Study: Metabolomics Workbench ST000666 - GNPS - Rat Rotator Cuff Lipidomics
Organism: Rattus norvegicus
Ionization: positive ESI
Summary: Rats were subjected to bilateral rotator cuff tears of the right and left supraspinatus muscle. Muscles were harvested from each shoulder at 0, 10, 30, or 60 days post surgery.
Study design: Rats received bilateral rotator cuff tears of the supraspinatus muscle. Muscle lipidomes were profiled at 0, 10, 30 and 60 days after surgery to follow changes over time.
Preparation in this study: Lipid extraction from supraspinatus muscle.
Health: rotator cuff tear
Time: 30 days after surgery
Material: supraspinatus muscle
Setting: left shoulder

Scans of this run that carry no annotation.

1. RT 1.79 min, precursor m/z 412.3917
59.063:100 412.390:90 218.021:29 217.018:28 250.991:2

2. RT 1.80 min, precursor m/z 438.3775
421.353:100 438.379:63 412.391:34 239.149:34 218.021:5 217.017:5 133.085:4 361.142:4 177.112:3 412.054:3 412.333:3 89.061:3 195.121:2 59.064:2

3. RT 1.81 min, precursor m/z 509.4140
421.354:100 438.380:70 509.416:66 438.181:33 239.149:25 368.288:24 448.994:12 59.063:11 492.299:9 412.389:5 436.235:5 438.317:5 438.279:4 367.288:3 412.337:3 272.979:2 380.166:2 408.982:2

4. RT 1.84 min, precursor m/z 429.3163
407.337:100 429.319:81 424.364:54 343.195:26 239.149:12 371.054:11 195.035:4 328.218:3 282.279:3 257.249:2

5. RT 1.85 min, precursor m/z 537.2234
522.357:100 537.223:29 184.073:24 504.347:12 343.195:9 477.185:7

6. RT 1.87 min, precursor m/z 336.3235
319.288:100 333.337:78 336.325:57 282.280:48 151.096:40 89.060:13 333.303:12 301.291:9 57.071:8 241.267:5 69.071:5 95.084:4 240.100:4 147.114:3 264.267:3 252.267:3 55.060:3 135.116:3 81.070:3 71.085:3 318.309:3 240.271:3

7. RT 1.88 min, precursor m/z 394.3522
377.327:100 363.311:68 195.122:30 320.199:23 394.354:22 380.338:11 338.209:11 311.016:7 232.983:5 319.287:5 89.060:4 319.193:4 177.111:4 293.006:4 133.084:4 250.993:4 269.003:3 71.088:3 334.170:3 336.327:3 57.074:3 333.331:2

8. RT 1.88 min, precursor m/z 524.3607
524.362:100 377.327:70 363.311:17 184.073:16 394.353:16 195.122:11 506.356:9 311.015:6 185.077:5 186.077:5 380.336:4 269.006:4 320.202:4 334.172:4 461.135:3 463.219:3 522.732:2 319.189:2 104.107:2 311.184:2 394.289:2

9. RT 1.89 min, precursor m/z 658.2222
658.224:100 532.338:66 617.182:47 473.264:25 524.365:23 616.177:18 557.162:7 327.288:6 475.305:4 558.166:4 377.324:3 599.292:3 641.494:2 184.072:2 146.980:2 532.141:1 524.295:1

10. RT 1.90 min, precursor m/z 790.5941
790.592:100 658.226:89 617.181:49 616.181:25 658.509:21 532.340:21 557.162:11 773.563:10 658.378:9 524.362:8 473.263:7 599.300:5 730.237:5 641.491:5 558.166:4 658.407:3 177.114:3 591.371:2 271.260:2

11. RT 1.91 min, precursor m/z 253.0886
195.036:100 59.063:45 116.968:36 253.089:9 217.019:7 134.978:3 152.989:2 88.937:2

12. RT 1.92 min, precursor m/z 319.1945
319.196:100 195.036:44 298.271:5 253.088:5 274.975:2 151.096:2 56.969:2 292.987:1 298.242:1 172.945:1 139.002:1 239.093:1 253.192:1 194.965:1 153.020:1 217.020:1 256.963:1
